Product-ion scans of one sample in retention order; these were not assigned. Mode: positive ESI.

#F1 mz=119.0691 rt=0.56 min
| m/z | rel. int. |
|---|---|
| 100.075 | 100 |
| 102.050 | 44 |
| 102.068 | 44 |
| 101.059 | 41 |

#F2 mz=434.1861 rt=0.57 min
| m/z | rel. int. |
|---|---|
| 434.190 | 100 |
| 201.073 | 15 |
| 323.158 | 12 |
| 169.096 | 11 |
| 159.058 | 9 |
| 417.177 | 7 |
| 392.184 | 7 |
| 339.053 | 6 |
| 153.106 | 6 |
| 219.059 | 6 |
| 251.053 | 6 |
| 347.164 | 5 |
| 189.085 | 5 |
| 206.083 | 5 |

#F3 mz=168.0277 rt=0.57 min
| m/z | rel. int. |
|---|---|
| 151.096 | 100 |
| 84.959 | 25 |
| 89.059 | 16 |
| 168.028 | 15 |
| 88.874 | 6 |
| 154.058 | 6 |
| 122.024 | 6 |
| 102.972 | 6 |
| 104.983 | 5 |
| 151.125 | 5 |
| 89.043 | 5 |
| 155.097 | 5 |
| 123.091 | 5 |
| 126.056 | 5 |

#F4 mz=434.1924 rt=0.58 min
| m/z | rel. int. |
|---|---|
| 434.189 | 100 |
| 169.095 | 12 |
| 289.171 | 10 |
| 323.154 | 7 |
| 346.115 | 6 |
| 257.200 | 5 |
| 201.071 | 5 |
| 235.072 | 5 |
| 306.118 | 5 |
| 127.086 | 5 |
| 154.087 | 4 |
| 170.079 | 4 |
| 324.158 | 4 |
| 130.051 | 4 |

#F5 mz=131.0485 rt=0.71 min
| m/z | rel. int. |
|---|---|
| 103.055 | 100 |
| 131.049 | 41 |
| 86.095 | 17 |
| 104.054 | 8 |
| 77.039 | 6 |
| 117.039 | 5 |
| 122.026 | 4 |
| 86.074 | 4 |
| 108.988 | 4 |
| 91.060 | 2 |
| 95.046 | 2 |
| 120.981 | 2 |
| 108.042 | 2 |

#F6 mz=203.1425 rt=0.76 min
| m/z | rel. int. |
|---|---|
| 156.137 | 100 |
| 132.101 | 13 |
| 157.143 | 11 |
| 203.140 | 11 |
| 86.093 | 8 |
| 132.017 | 5 |
| 185.075 | 4 |
| 95.071 | 4 |
| 81.069 | 4 |
| 141.053 | 4 |
| 138.124 | 3 |
| 97.062 | 3 |
| 98.951 | 3 |
| 100.075 | 3 |

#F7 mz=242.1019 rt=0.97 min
| m/z | rel. int. |
|---|---|
| 242.099 | 100 |
| 197.129 | 19 |
| 225.126 | 18 |
| 191.078 | 11 |
| 211.057 | 11 |
| 129.064 | 10 |
| 171.065 | 10 |
| 206.123 | 10 |
| 84.043 | 10 |
| 132.103 | 9 |
| 82.066 | 9 |
| 86.093 | 7 |
| 224.088 | 7 |
| 136.936 | 6 |

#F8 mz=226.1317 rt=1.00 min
| m/z | rel. int. |
|---|---|
| 209.101 | 100 |
| 163.098 | 67 |
| 103.037 | 32 |
| 191.091 | 14 |
| 88.045 | 6 |
| 133.083 | 6 |
| 138.024 | 6 |
| 163.029 | 5 |
| 181.040 | 5 |
| 209.071 | 5 |
| 77.058 | 5 |
| 87.041 | 5 |
| 148.007 | 5 |
| 152.014 | 5 |

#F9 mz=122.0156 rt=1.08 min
| m/z | rel. int. |
|---|---|
| 105.070 | 100 |
| 120.065 | 9 |
| 95.050 | 6 |
| 97.950 | 6 |

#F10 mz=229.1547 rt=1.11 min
| m/z | rel. int. |
|---|---|
| 229.156 | 100 |
| 100.041 | 10 |
| 198.137 | 9 |
| 175.081 | 7 |
| 219.104 | 7 |
| 105.039 | 6 |
| 164.991 | 6 |
| 190.956 | 5 |
| 174.050 | 5 |
| 168.052 | 4 |
| 100.990 | 3 |
| 144.068 | 3 |
| 189.032 | 3 |

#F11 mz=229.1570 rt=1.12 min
| m/z | rel. int. |
|---|---|
| 229.154 | 100 |
| 79.018 | 12 |
| 169.074 | 9 |
| 207.111 | 8 |
| 204.987 | 7 |
| 149.992 | 6 |
| 159.084 | 6 |
| 207.083 | 5 |
| 225.011 | 5 |
| 84.080 | 5 |
| 135.033 | 5 |
| 182.052 | 4 |
| 183.149 | 4 |
| 121.067 | 4 |

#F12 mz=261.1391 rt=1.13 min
| m/z | rel. int. |
|---|---|
| 243.133 | 100 |
| 132.101 | 29 |
| 244.138 | 25 |
| 197.128 | 25 |
| 171.116 | 10 |
| 158.120 | 7 |
| 225.122 | 7 |
| 198.136 | 6 |
| 84.042 | 5 |
| 132.056 | 4 |
| 86.097 | 4 |
| 111.081 | 4 |
| 102.053 | 4 |
| 226.138 | 4 |

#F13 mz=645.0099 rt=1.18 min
| m/z | rel. int. |
|---|---|
| 339.107 | 100 |
| 576.112 | 86 |
| 175.034 | 81 |
| 435.764 | 81 |
| 588.852 | 76 |
| 576.558 | 70 |
| 284.111 | 68 |
| 296.073 | 68 |
| 279.133 | 65 |
| 585.925 | 65 |
| 517.063 | 59 |
| 553.977 | 57 |
| 302.895 | 54 |
| 437.004 | 54 |

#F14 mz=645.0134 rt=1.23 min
| m/z | rel. int. |
|---|---|
| 465.137 | 100 |
| 295.035 | 84 |
| 331.958 | 65 |
| 389.855 | 65 |
| 115.139 | 58 |
| 492.994 | 56 |
| 630.200 | 54 |
| 314.079 | 49 |
| 142.065 | 46 |
| 136.076 | 44 |
| 548.476 | 44 |
| 339.208 | 42 |
| 437.910 | 40 |
| 538.019 | 39 |

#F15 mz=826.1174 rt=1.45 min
| m/z | rel. int. |
|---|---|
| 622.031 | 100 |
| 205.095 | 36 |
| 623.030 | 19 |
| 206.100 | 16 |
| 621.940 | 15 |
| 188.068 | 13 |
| 571.077 | 12 |
| 707.195 | 11 |
| 534.953 | 10 |
| 593.926 | 10 |
| 483.853 | 9 |
| 413.972 | 9 |
| 435.925 | 9 |
| 541.000 | 9 |

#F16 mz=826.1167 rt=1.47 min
| m/z | rel. int. |
|---|---|
| 622.030 | 100 |
| 623.034 | 29 |
| 205.099 | 17 |
| 282.893 | 17 |
| 622.620 | 15 |
| 188.073 | 13 |
| 660.006 | 13 |
| 258.963 | 12 |
| 344.899 | 11 |
| 159.089 | 11 |
| 553.034 | 11 |
| 790.661 | 11 |
| 413.966 | 10 |
| 541.012 | 10 |

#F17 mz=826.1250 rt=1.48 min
| m/z | rel. int. |
|---|---|
| 622.026 | 100 |
| 205.096 | 25 |
| 188.071 | 18 |
| 623.026 | 12 |
| 539.993 | 10 |
| 722.527 | 7 |
| 206.097 | 7 |
| 187.030 | 6 |
| 787.629 | 6 |
| 730.021 | 6 |
| 331.945 | 6 |
| 509.026 | 6 |
| 464.938 | 5 |
| 562.916 | 5 |

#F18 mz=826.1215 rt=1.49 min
| m/z | rel. int. |
|---|---|
| 622.029 | 100 |
| 205.100 | 26 |
| 623.035 | 13 |
| 188.069 | 10 |
| 540.017 | 9 |
| 624.056 | 8 |
| 496.003 | 8 |
| 238.106 | 7 |
| 189.080 | 7 |
| 289.943 | 7 |
| 739.107 | 7 |
| 121.945 | 7 |
| 524.590 | 6 |
| 539.979 | 6 |

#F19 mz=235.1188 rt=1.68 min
| m/z | rel. int. |
|---|---|
| 190.123 | 100 |
| 119.073 | 10 |
| 120.083 | 8 |
| 118.063 | 6 |
| 155.088 | 5 |
| 130.070 | 5 |
| 131.086 | 4 |
| 103.058 | 4 |
| 149.054 | 3 |
| 172.111 | 3 |
| 200.074 | 3 |
| 211.983 | 3 |
| 150.129 | 3 |
| 191.124 | 3 |

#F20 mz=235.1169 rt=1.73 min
| m/z | rel. int. |
|---|---|
| 190.125 | 100 |
| 119.073 | 18 |
| 190.085 | 10 |
| 130.067 | 9 |
| 189.164 | 7 |
| 172.100 | 6 |
| 150.036 | 6 |
| 176.082 | 6 |
| 228.982 | 6 |
| 89.060 | 6 |
| 219.092 | 6 |
| 210.946 | 5 |
| 211.018 | 5 |
| 120.078 | 5 |

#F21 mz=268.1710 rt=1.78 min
| m/z | rel. int. |
|---|---|
| 137.059 | 100 |
| 250.146 | 85 |
| 120.081 | 84 |
| 268.172 | 59 |
| 166.085 | 48 |
| 164.110 | 28 |
| 235.116 | 26 |
| 179.069 | 24 |
| 89.109 | 19 |
| 251.151 | 16 |
| 138.063 | 15 |
| 252.916 | 14 |
| 133.081 | 12 |
| 181.167 | 11 |

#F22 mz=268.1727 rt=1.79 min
| m/z | rel. int. |
|---|---|
| 250.143 | 100 |
| 137.060 | 66 |
| 166.086 | 41 |
| 221.137 | 24 |
| 179.070 | 21 |
| 121.085 | 18 |
| 120.079 | 17 |
| 251.144 | 16 |
| 235.127 | 13 |
| 89.099 | 10 |
| 221.032 | 9 |
| 211.147 | 8 |
| 257.031 | 8 |
| 103.037 | 8 |

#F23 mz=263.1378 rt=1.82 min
| m/z | rel. int. |
|---|---|
| 261.132 | 100 |
| 263.139 | 27 |
| 159.093 | 9 |
| 245.090 | 6 |
| 144.078 | 6 |
| 239.025 | 5 |
| 260.936 | 4 |
| 166.085 | 4 |
| 157.013 | 3 |
| 161.099 | 3 |
| 143.118 | 3 |
| 160.090 | 3 |
| 245.120 | 3 |
| 153.045 | 3 |

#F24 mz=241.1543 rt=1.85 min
| m/z | rel. int. |
|---|---|
| 89.058 | 100 |
| 133.085 | 87 |
| 134.090 | 85 |
| 90.063 | 48 |
| 239.149 | 18 |
| 91.065 | 16 |
| 178.111 | 9 |
| 131.070 | 9 |
| 140.068 | 8 |
| 84.044 | 8 |
| 191.112 | 7 |
| 227.991 | 7 |
| 88.045 | 7 |
| 195.098 | 7 |

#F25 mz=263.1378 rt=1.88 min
| m/z | rel. int. |
|---|---|
| 261.131 | 100 |
| 263.137 | 29 |
| 245.094 | 5 |
| 159.092 | 4 |
| 144.077 | 2 |
| 132.080 | 2 |
| 210.119 | 1 |
| 242.102 | 1 |
| 146.026 | 1 |
| 156.031 | 1 |

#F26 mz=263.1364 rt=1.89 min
| m/z | rel. int. |
|---|---|
| 261.129 | 100 |
| 263.135 | 39 |
| 86.097 | 9 |
| 245.094 | 7 |
| 159.094 | 6 |
| 170.061 | 3 |
| 144.084 | 3 |
| 234.941 | 2 |
| 215.072 | 2 |
| 258.026 | 2 |
| 202.146 | 2 |
| 241.008 | 2 |
| 122.072 | 2 |
| 84.960 | 2 |

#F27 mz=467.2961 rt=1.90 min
| m/z | rel. int. |
|---|---|
| 229.154 | 100 |
| 231.170 | 19 |
| 230.153 | 11 |
| 116.067 | 9 |
| 231.042 | 7 |
| 465.213 | 5 |
| 239.036 | 5 |
| 417.087 | 5 |
| 246.131 | 5 |
| 216.042 | 5 |
| 146.032 | 5 |
| 284.078 | 5 |
| 371.173 | 5 |
| 228.904 | 4 |

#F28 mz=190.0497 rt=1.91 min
| m/z | rel. int. |
|---|---|
| 190.051 | 100 |
| 162.057 | 53 |
| 172.039 | 15 |
| 144.041 | 14 |
| 175.095 | 9 |
| 145.053 | 9 |
| 163.059 | 8 |
| 121.076 | 8 |
| 150.097 | 8 |
| 168.107 | 7 |
| 155.962 | 6 |
| 123.088 | 6 |
| 165.978 | 6 |
| 100.993 | 5 |

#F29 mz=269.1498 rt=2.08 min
| m/z | rel. int. |
|---|---|
| 269.149 | 100 |
| 155.081 | 18 |
| 222.089 | 14 |
| 200.066 | 11 |
| 163.124 | 10 |
| 219.045 | 8 |
| 109.065 | 8 |
| 151.152 | 8 |
| 220.046 | 8 |
| 225.109 | 8 |
| 126.976 | 8 |
| 253.120 | 8 |
| 121.061 | 8 |
| 180.040 | 8 |

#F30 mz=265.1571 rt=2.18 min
| m/z | rel. int. |
|---|---|
| 120.082 | 100 |
| 265.157 | 38 |
| 121.086 | 10 |
| 89.059 | 8 |
| 231.082 | 7 |
| 231.123 | 6 |
| 238.037 | 5 |
| 187.081 | 5 |
| 87.081 | 4 |
| 130.087 | 4 |
| 149.097 | 4 |
| 255.156 | 4 |
| 136.078 | 4 |
| 87.044 | 4 |

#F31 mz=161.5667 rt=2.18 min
| m/z | rel. int. |
|---|---|
| 139.052 | 100 |
| 148.058 | 54 |
| 126.043 | 38 |
| 113.034 | 15 |
| 100.993 | 7 |
| 117.039 | 7 |
| 116.985 | 7 |
| 140.062 | 6 |
| 100.029 | 6 |
| 140.111 | 6 |
| 159.003 | 6 |
| 139.105 | 6 |
| 145.019 | 5 |
| 116.964 | 5 |

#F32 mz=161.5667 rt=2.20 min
| m/z | rel. int. |
|---|---|
| 139.052 | 100 |
| 148.058 | 82 |
| 126.045 | 61 |
| 145.017 | 26 |
| 100.991 | 17 |
| 104.029 | 13 |
| 117.039 | 10 |
| 142.998 | 6 |
| 122.044 | 6 |
| 119.008 | 6 |
| 139.955 | 5 |
| 113.034 | 5 |

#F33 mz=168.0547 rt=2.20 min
| m/z | rel. int. |
|---|---|
| 168.056 | 100 |
| 148.056 | 13 |
| 139.051 | 12 |
| 126.042 | 11 |
| 146.041 | 6 |
| 155.049 | 5 |
| 151.028 | 4 |
| 122.045 | 3 |
| 149.059 | 3 |
| 151.094 | 3 |
| 133.032 | 2 |
| 117.968 | 2 |
| 89.962 | 2 |
| 159.035 | 2 |

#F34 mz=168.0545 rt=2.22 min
| m/z | rel. int. |
|---|---|
| 168.054 | 100 |
| 139.052 | 19 |
| 126.045 | 13 |
| 148.059 | 8 |
| 84.959 | 6 |
| 155.046 | 5 |
| 113.035 | 5 |
| 117.038 | 4 |
| 151.080 | 3 |
| 104.030 | 3 |
| 162.006 | 2 |
| 139.086 | 2 |
| 116.969 | 2 |
| 107.070 | 2 |

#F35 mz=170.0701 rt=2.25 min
| m/z | rel. int. |
|---|---|
| 148.046 | 100 |
| 165.003 | 77 |
| 156.101 | 72 |
| 153.087 | 69 |
| 146.993 | 67 |
| 125.054 | 64 |
| 87.041 | 59 |
| 152.106 | 59 |
| 115.962 | 51 |
| 143.107 | 51 |
| 161.060 | 51 |
| 100.988 | 46 |
| 124.048 | 44 |

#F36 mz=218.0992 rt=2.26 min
| m/z | rel. int. |
|---|---|
| 170.068 | 100 |
| 161.067 | 73 |
| 113.037 | 60 |
| 122.042 | 49 |
| 189.046 | 28 |
| 207.054 | 18 |
| 110.974 | 14 |
| 195.054 | 13 |
| 179.026 | 12 |
| 139.115 | 11 |
| 159.099 | 10 |
| 160.933 | 10 |
| 152.064 | 9 |
| 102.972 | 8 |

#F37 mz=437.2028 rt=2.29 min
| m/z | rel. int. |
|---|---|
| 195.075 | 100 |
| 223.073 | 87 |
| 322.141 | 69 |
| 437.204 | 50 |
| 116.069 | 32 |
| 323.141 | 22 |
| 120.043 | 17 |
| 196.077 | 15 |
| 225.066 | 13 |
| 339.128 | 11 |
| 133.071 | 11 |
| 294.144 | 11 |
| 167.082 | 11 |
| 349.185 | 10 |

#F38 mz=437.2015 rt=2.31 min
| m/z | rel. int. |
|---|---|
| 223.073 | 100 |
| 195.076 | 95 |
| 322.141 | 88 |
| 437.198 | 60 |
| 294.147 | 24 |
| 224.080 | 21 |
| 116.069 | 17 |
| 295.139 | 17 |
| 323.141 | 13 |
| 167.078 | 10 |
| 435.170 | 10 |
| 368.878 | 10 |
| 177.074 | 9 |
| 188.003 | 9 |

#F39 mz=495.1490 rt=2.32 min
| m/z | rel. int. |
|---|---|
| 495.149 | 100 |
| 375.199 | 13 |
| 195.066 | 3 |
| 236.063 | 3 |
| 492.231 | 3 |
| 286.138 | 3 |
| 331.176 | 3 |
| 493.176 | 2 |
| 115.089 | 2 |
| 261.062 | 2 |
| 287.143 | 2 |
| 239.078 | 2 |
| 233.122 | 2 |
| 259.094 | 2 |

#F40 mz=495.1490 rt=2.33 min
| m/z | rel. int. |
|---|---|
| 495.146 | 100 |
| 375.197 | 13 |
| 119.085 | 3 |
| 142.941 | 3 |
| 246.075 | 2 |
| 493.219 | 2 |
| 239.090 | 2 |
| 299.156 | 2 |
| 329.132 | 2 |
| 322.057 | 2 |
| 124.998 | 2 |
| 150.076 | 2 |
| 164.070 | 2 |
| 202.193 | 2 |

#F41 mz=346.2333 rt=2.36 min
| m/z | rel. int. |
|---|---|
| 327.201 | 100 |
| 133.086 | 34 |
| 89.059 | 29 |
| 328.205 | 25 |
| 177.112 | 15 |
| 344.228 | 8 |
| 221.138 | 4 |
| 329.206 | 4 |
| 283.175 | 3 |
| 239.149 | 3 |
| 134.089 | 3 |
| 90.063 | 2 |
| 178.116 | 2 |
| 183.078 | 1 |

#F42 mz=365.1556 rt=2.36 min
| m/z | rel. int. |
|---|---|
| 365.158 | 100 |
| 363.163 | 67 |
| 305.157 | 9 |
| 251.078 | 4 |
| 277.094 | 3 |
| 207.056 | 3 |
| 321.121 | 2 |
| 182.081 | 2 |
| 285.117 | 2 |
| 189.032 | 2 |
| 225.065 | 2 |
| 205.049 | 2 |
| 133.083 | 2 |
| 178.064 | 2 |

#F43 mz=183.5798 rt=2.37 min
| m/z | rel. int. |
|---|---|
| 161.065 | 100 |
| 148.057 | 24 |
| 163.028 | 21 |
| 139.051 | 18 |
| 145.017 | 16 |
| 181.039 | 13 |
| 141.961 | 8 |
| 126.047 | 6 |
| 117.040 | 6 |
| 182.041 | 5 |
| 159.970 | 4 |
| 119.001 | 4 |
| 137.012 | 4 |
| 174.111 | 3 |

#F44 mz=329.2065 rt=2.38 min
| m/z | rel. int. |
|---|---|
| 133.086 | 100 |
| 89.059 | 99 |
| 327.202 | 97 |
| 177.112 | 38 |
| 221.138 | 10 |
| 134.089 | 10 |
| 283.174 | 7 |
| 90.063 | 7 |
| 239.149 | 6 |
| 178.116 | 4 |
| 329.207 | 4 |
| 87.045 | 3 |
| 195.123 | 2 |
| 107.071 | 2 |

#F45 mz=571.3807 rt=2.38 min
| m/z | rel. int. |
|---|---|
| 245.186 | 100 |
| 246.189 | 22 |
| 327.203 | 17 |
| 86.095 | 10 |
| 571.376 | 7 |
| 328.215 | 4 |
| 536.692 | 3 |
| 221.142 | 3 |
| 568.215 | 3 |
| 247.201 | 2 |
| 383.093 | 2 |
| 168.064 | 2 |
| 434.533 | 2 |
| 316.986 | 2 |

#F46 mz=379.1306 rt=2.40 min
| m/z | rel. int. |
|---|---|
| 379.131 | 100 |
| 377.144 | 53 |
| 233.067 | 11 |
| 319.134 | 9 |
| 277.096 | 8 |
| 251.076 | 7 |
| 201.125 | 7 |
| 173.134 | 6 |
| 377.102 | 6 |
| 331.214 | 6 |
| 321.122 | 6 |
| 247.083 | 5 |
| 207.058 | 5 |
| 104.055 | 4 |

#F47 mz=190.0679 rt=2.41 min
| m/z | rel. int. |
|---|---|
| 190.067 | 100 |
| 168.057 | 29 |
| 139.050 | 26 |
| 161.066 | 17 |
| 163.025 | 12 |
| 152.060 | 10 |
| 165.117 | 10 |
| 110.047 | 8 |
| 160.984 | 8 |
| 135.052 | 7 |
| 169.059 | 7 |
| 119.089 | 6 |
| 161.105 | 6 |
| 177.040 | 6 |

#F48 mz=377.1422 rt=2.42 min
| m/z | rel. int. |
|---|---|
| 377.141 | 100 |
| 319.138 | 16 |
| 189.047 | 4 |
| 234.127 | 4 |
| 231.056 | 4 |
| 319.383 | 3 |
| 182.989 | 3 |
| 264.092 | 3 |
| 321.138 | 3 |
| 149.081 | 2 |
| 200.135 | 2 |
| 259.122 | 2 |
| 233.143 | 2 |
| 369.117 | 2 |

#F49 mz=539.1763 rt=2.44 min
| m/z | rel. int. |
|---|---|
| 539.174 | 100 |
| 419.226 | 15 |
| 437.234 | 13 |
| 439.245 | 9 |
| 377.152 | 4 |
| 124.999 | 3 |
| 190.092 | 3 |
| 281.098 | 3 |
| 536.477 | 3 |
| 399.138 | 3 |
| 413.215 | 2 |
| 537.177 | 2 |
| 478.216 | 2 |
| 375.211 | 2 |

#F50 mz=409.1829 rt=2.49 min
| m/z | rel. int. |
|---|---|
| 409.183 | 100 |
| 407.189 | 73 |
| 130.087 | 3 |
| 321.124 | 2 |
| 263.134 | 2 |
| 213.102 | 2 |
| 339.221 | 2 |
| 319.132 | 2 |
| 357.199 | 2 |
| 232.093 | 2 |
| 233.072 | 2 |
| 364.166 | 2 |
| 300.091 | 1 |
| 253.078 | 1 |

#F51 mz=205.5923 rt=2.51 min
| m/z | rel. int. |
|---|---|
| 183.078 | 100 |
| 161.065 | 73 |
| 139.051 | 21 |
| 148.057 | 19 |
| 145.017 | 17 |
| 163.028 | 17 |
| 126.043 | 16 |
| 181.041 | 12 |
| 184.082 | 9 |
| 189.044 | 8 |
| 143.002 | 6 |
| 174.073 | 6 |
| 161.014 | 4 |
| 160.058 | 4 |

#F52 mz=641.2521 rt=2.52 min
| m/z | rel. int. |
|---|---|
| 371.228 | 100 |
| 133.086 | 22 |
| 89.059 | 17 |
| 372.232 | 17 |
| 271.032 | 15 |
| 177.113 | 12 |
| 156.014 | 11 |
| 327.201 | 4 |
| 283.175 | 3 |
| 272.033 | 3 |
| 221.140 | 2 |
| 265.166 | 2 |
| 373.233 | 2 |
| 134.090 | 1 |

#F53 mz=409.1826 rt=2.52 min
| m/z | rel. int. |
|---|---|
| 407.189 | 100 |
| 409.184 | 32 |
| 349.185 | 12 |
| 350.192 | 1 |

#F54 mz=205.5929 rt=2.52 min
| m/z | rel. int. |
|---|---|
| 183.078 | 100 |
| 161.066 | 54 |
| 163.027 | 33 |
| 139.053 | 23 |
| 148.059 | 18 |
| 189.044 | 14 |
| 181.038 | 12 |
| 145.017 | 11 |
| 126.043 | 9 |
| 124.991 | 8 |
| 156.009 | 5 |
| 174.073 | 5 |
| 127.041 | 4 |
| 126.002 | 4 |

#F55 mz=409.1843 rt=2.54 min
| m/z | rel. int. |
|---|---|
| 407.189 | 100 |
| 409.188 | 14 |
| 349.183 | 12 |
| 350.185 | 1 |

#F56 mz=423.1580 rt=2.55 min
| m/z | rel. int. |
|---|---|
| 423.158 | 100 |
| 421.169 | 92 |
| 363.163 | 11 |
| 233.068 | 9 |
| 263.138 | 7 |
| 364.162 | 7 |
| 132.107 | 6 |
| 207.059 | 5 |
| 236.105 | 5 |
| 365.151 | 4 |
| 313.154 | 4 |
| 129.102 | 4 |
| 375.934 | 4 |
| 170.101 | 4 |

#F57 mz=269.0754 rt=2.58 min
| m/z | rel. int. |
|---|---|
| 156.011 | 100 |
| 130.029 | 72 |
| 186.047 | 37 |
| 177.038 | 37 |
| 121.023 | 32 |
| 195.047 | 31 |
| 108.046 | 29 |
| 92.050 | 22 |
| 116.027 | 22 |
| 164.050 | 17 |
| 223.030 | 17 |
| 155.043 | 13 |
| 201.051 | 12 |
| 241.045 | 11 |

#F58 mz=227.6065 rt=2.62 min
| m/z | rel. int. |
|---|---|
| 205.091 | 100 |
| 183.079 | 55 |
| 161.065 | 49 |
| 207.054 | 49 |
| 189.044 | 23 |
| 163.028 | 22 |
| 145.015 | 21 |
| 152.061 | 11 |
| 139.053 | 10 |
| 181.038 | 10 |
| 206.095 | 8 |
| 148.056 | 6 |
| 209.121 | 6 |
| 225.068 | 6 |

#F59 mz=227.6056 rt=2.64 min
| m/z | rel. int. |
|---|---|
| 205.091 | 100 |
| 183.079 | 59 |
| 207.054 | 40 |
| 161.065 | 33 |
| 163.029 | 28 |
| 189.042 | 13 |
| 145.017 | 13 |
| 181.038 | 12 |
| 139.051 | 10 |
| 174.072 | 7 |
| 152.061 | 5 |
| 184.081 | 4 |
| 148.058 | 4 |
| 225.062 | 3 |

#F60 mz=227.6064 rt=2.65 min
| m/z | rel. int. |
|---|---|
| 205.091 | 100 |
| 183.077 | 60 |
| 161.065 | 37 |
| 163.026 | 31 |
| 207.055 | 31 |
| 181.038 | 13 |
| 189.048 | 12 |
| 174.075 | 12 |
| 145.014 | 12 |
| 152.059 | 10 |
| 225.061 | 9 |
| 148.057 | 7 |
| 205.035 | 7 |
| 177.044 | 6 |

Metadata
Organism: Homo sapiens
Acquired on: maXis impact HD
Sample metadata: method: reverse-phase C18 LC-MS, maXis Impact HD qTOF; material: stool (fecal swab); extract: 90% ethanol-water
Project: American Gut Phase 1 - Metabolomics
